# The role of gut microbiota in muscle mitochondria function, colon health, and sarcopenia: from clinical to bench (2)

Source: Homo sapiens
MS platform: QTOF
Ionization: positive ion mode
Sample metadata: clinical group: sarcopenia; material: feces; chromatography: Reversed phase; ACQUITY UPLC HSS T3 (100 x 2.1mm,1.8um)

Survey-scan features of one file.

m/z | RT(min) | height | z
413.324 | 11.31 | 1.1e3 | -
364.342 | 11.31 | 4.7e2 | -
158.964 | 11.33 | 3.1e2 | -
130.108 | 11.34 | 2.8e2 | -
442.303 | 11.35 | 3.0e2 | -
335.255 | 11.35 | 8.8e2 | -
313.273 | 11.35 | 8.4e2 | -
463.281 | 11.35 | 5.1e2 | -
281.247 | 11.35 | 4.3e2 | -
399.307 | 11.35 | 2.9e2 | -
429.335 | 11.36 | 9.9e2 | 1
529.890 | 11.36 | 3.3e2 | -
185.115 | 11.44 | 1.0e3 | -
107.967 | 11.45 | 3.4e2 | -
592.267 | 11.46 | 7.4e2 | -
425.304 | 11.54 | 4.4e2 | -
158.964 | 11.54 | 3.2e2 | -
165.091 | 11.55 | 1.4e3 | -
228.196 | 11.56 | 4.6e2 | -
456.316 | 11.56 | 3.5e2 | -
447.286 | 11.56 | 3.0e2 | -
556.441 | 11.56 | 2.9e2 | -
617.473 | 11.56 | 2.9e2 | -
417.335 | 11.57 | 5.4e2 | -
415.320 | 11.59 | 9.4e2 | -
418.342 | 11.60 | 5.1e2 | -
455.314 | 11.60 | 1.2e3 | -
185.115 | 11.62 | 1.0e3 | -
227.126 | 11.63 | 1.4e3 | -
107.967 | 11.63 | 3.4e2 | -
87.044 | 11.65 | 3.4e2 | -
94.041 | 11.67 | 4.4e2 | -
413.324 | 11.68 | 2.9e2 | -
619.489 | 11.70 | 4.4e2 | -
663.453 | 11.72 | 4.3e2 | -
512.414 | 11.72 | 2.6e2 | -
470.331 | 11.75 | 3.9e2 | -
584.472 | 11.75 | 2.8e2 | -
429.335 | 11.76 | 9.2e2 | 1
130.108 | 11.76 | 3.2e2 | -
413.324 | 11.78 | 2.9e2 | -
459.347 | 11.79 | 1.1e3 | 1
600.466 | 11.80 | 3.3e2 | -
599.462 | 11.81 | 3.2e2 | -
593.275 | 11.83 | 3.8e2 | -
453.333 | 11.85 | 6.3e2 | -
431.351 | 11.87 | 7.0e2 | -
87.044 | 11.90 | 2.8e2 | -
470.331 | 11.93 | 3.0e2 | -
399.307 | 11.95 | 3.0e2 | -
429.335 | 11.99 | 6.8e2 | 1
529.889 | 12.04 | 1.2e3 | 1
570.916 | 12.04 | 7.3e2 | -
399.307 | 12.05 | 4.1e2 | -
130.159 | 12.06 | 5.6e2 | -
158.964 | 12.06 | 4.0e2 | -
469.328 | 12.07 | 1.2e3 | 1
80.948 | 12.07 | 9.9e2 | -
531.387 | 12.07 | 3.7e2 | -
130.108 | 12.08 | 1.3e3 | -
229.141 | 12.08 | 4.8e2 | -
485.359 | 12.08 | 3.7e2 | -
244.954 | 12.09 | 6.8e2 | -
184.889 | 12.09 | 5.8e2 | -
202.969 | 12.10 | 1.3e3 | -
247.004 | 12.13 | 1.6e3 | -
480.978 | 12.14 | 1.1e3 | -
82.998 | 12.14 | 1.0e3 | -
436.943 | 12.14 | 5.8e2 | -
126.022 | 12.14 | 3.4e2 | -
282.014 | 12.14 | 1.0e3 | -
457.283 | 12.14 | 8.5e2 | -
381.297 | 12.14 | 5.4e2 | -
342.960 | 12.14 | 3.5e2 | -
556.964 | 12.15 | 9.0e2 | -
354.941 | 12.15 | 7.8e2 | -
514.928 | 12.15 | 3.7e2 | -
158.997 | 12.16 | 1.4e3 | -
187.064 | 12.16 | 7.0e2 | -
888.919 | 12.16 | 4.8e2 | -
345.054 | 12.16 | 4.5e2 | -
812.932 | 12.16 | 3.6e2 | -
555.252 | 12.16 | 3.4e2 | -
654.945 | 12.17 | 1.5e3 | -
432.926 | 12.17 | 1.3e3 | -
418.946 | 12.17 | 9.3e2 | -
590.915 | 12.17 | 6.7e2 | -
175.028 | 12.17 | 6.0e2 | -
576.935 | 12.17 | 5.6e2 | -
434.922 | 12.17 | 5.2e2 | -
512.929 | 12.17 | 4.8e2 | -
276.933 | 12.18 | 1.2e3 | -
315.006 | 12.18 | 1.2e3 | -
315.964 | 12.18 | 6.8e2 | -
199.001 | 12.18 | 6.6e2 | -
102.969 | 12.18 | 5.9e2 | -
333.016 | 12.18 | 3.7e2 | -
532.926 | 12.18 | 3.1e2 | -
261.101 | 12.18 | 2.7e2 | -
159.970 | 12.19 | 1.6e3 | -
358.936 | 12.19 | 4.0e2 | -
356.940 | 12.19 | 8.1e2 | -
374.938 | 12.19 | 6.3e2 | -
100.957 | 12.19 | 4.3e2 | -
456.941 | 12.19 | 3.1e2 | -
85.942 | 12.19 | 2.5e2 | -
578.958 | 12.22 | 7.3e2 | -
502.973 | 12.23 | 3.8e2 | -
216.950 | 12.26 | 3.2e2 | -
278.954 | 12.27 | 5.3e2 | -
344.984 | 12.30 | 7.1e2 | -
104.993 | 12.33 | 1.2e3 | -
216.950 | 12.34 | 3.2e2 | -
272.937 | 12.36 | 4.6e2 | -
130.159 | 12.38 | 3.2e2 | -
80.948 | 12.38 | 5.8e2 | -
74.932 | 12.39 | 5.7e2 | -
115.957 | 12.39 | 4.8e2 | -
205.143 | 12.39 | 4.7e2 | -
100.076 | 12.40 | 3.6e2 | -
131.930 | 12.42 | 2.6e2 | -
163.133 | 12.43 | 1.2e3 | -
87.044 | 12.43 | 9.7e2 | -
89.060 | 12.43 | 5.8e2 | -
86.061 | 12.48 | 5.2e2 | -
338.967 | 12.49 | 4.9e2 | -
130.159 | 12.49 | 3.8e2 | -
240.988 | 12.49 | 3.1e2 | -
107.070 | 12.50 | 4.7e2 | -
262.981 | 12.50 | 4.4e2 | -
180.978 | 12.51 | 1.6e3 | -
177.947 | 12.51 | 2.6e2 | -
102.969 | 12.57 | 3.9e2 | -
107.967 | 12.62 | 4.7e2 | -
272.937 | 12.62 | 3.7e2 | -
82.998 | 12.63 | 3.5e2 | -
98.961 | 12.63 | 3.8e2 | -
159.992 | 12.67 | 4.0e2 | -
100.076 | 12.76 | 4.3e2 | -
136.922 | 12.77 | 1.4e3 | -
142.938 | 12.78 | 4.8e2 | -
94.041 | 12.82 | 4.6e2 | -
218.974 | 12.82 | 4.2e2 | -
194.963 | 12.86 | 4.1e2 | -
74.932 | 12.89 | 2.6e2 | -
116.437 | 12.91 | 5.1e2 | -
146.977 | 12.95 | 5.4e2 | -
96.961 | 12.98 | 3.2e2 | -
78.023 | 12.99 | 3.2e2 | -
81.938 | 13.00 | 3.0e2 | -
144.982 | 13.01 | 8.0e2 | -
104.959 | 13.02 | 3.0e2 | -
115.957 | 13.05 | 4.0e2 | -
74.932 | 13.07 | 3.7e2 | -
200.022 | 13.08 | 2.7e2 | -
91.015 | 13.10 | 2.7e2 | -
140.951 | 13.11 | 4.5e2 | -
86.061 | 13.11 | 4.1e2 | -
130.966 | 13.11 | 3.4e2 | -
190.988 | 13.12 | 4.5e2 | -
234.890 | 13.14 | 3.5e2 | -
142.938 | 13.14 | 3.5e2 | -
126.999 | 13.15 | 3.1e2 | -
126.022 | 13.16 | 3.6e2 | -
87.925 | 13.16 | 3.6e2 | -
99.925 | 13.19 | 2.7e2 | -
90.936 | 13.21 | 3.9e2 | -
331.949 | 13.22 | 3.1e2 | -
113.951 | 13.22 | 2.6e2 | -
100.076 | 13.22 | 3.4e2 | -
85.943 | 13.23 | 3.1e2 | -
61.527 | 13.25 | 3.1e2 | -
98.962 | 13.26 | 1.0e3 | -
87.925 | 13.26 | 3.6e2 | -
71.930 | 13.27 | 2.8e2 | -
158.019 | 13.30 | 2.8e2 | -
91.015 | 13.31 | 3.2e2 | -
131.974 | 13.32 | 2.8e2 | -
100.077 | 13.37 | 3.6e2 | -
99.924 | 13.37 | 3.3e2 | -
170.982 | 13.37 | 2.9e2 | -
193.973 | 13.37 | 2.8e2 | -
233.004 | 13.37 | 2.6e2 | -
55.934 | 13.39 | 3.6e2 | -
81.938 | 13.42 | 3.4e2 | -
74.932 | 13.42 | 3.4e2 | -
85.944 | 13.42 | 2.8e2 | -
116.927 | 13.42 | 3.2e2 | -
350.902 | 13.43 | 2.6e2 | -
91.015 | 13.44 | 2.7e2 | -
61.527 | 13.45 | 3.4e2 | -
158.019 | 13.47 | 3.1e2 | -
129.957 | 13.47 | 2.5e2 | -
71.930 | 13.48 | 2.8e2 | -
130.966 | 13.51 | 3.9e2 | -
131.974 | 13.51 | 3.2e2 | -
118.910 | 13.54 | 3.3e2 | -
100.973 | 13.56 | 3.6e2 | -
55.935 | 13.58 | 3.7e2 | -
184.045 | 13.58 | 2.9e2 | -
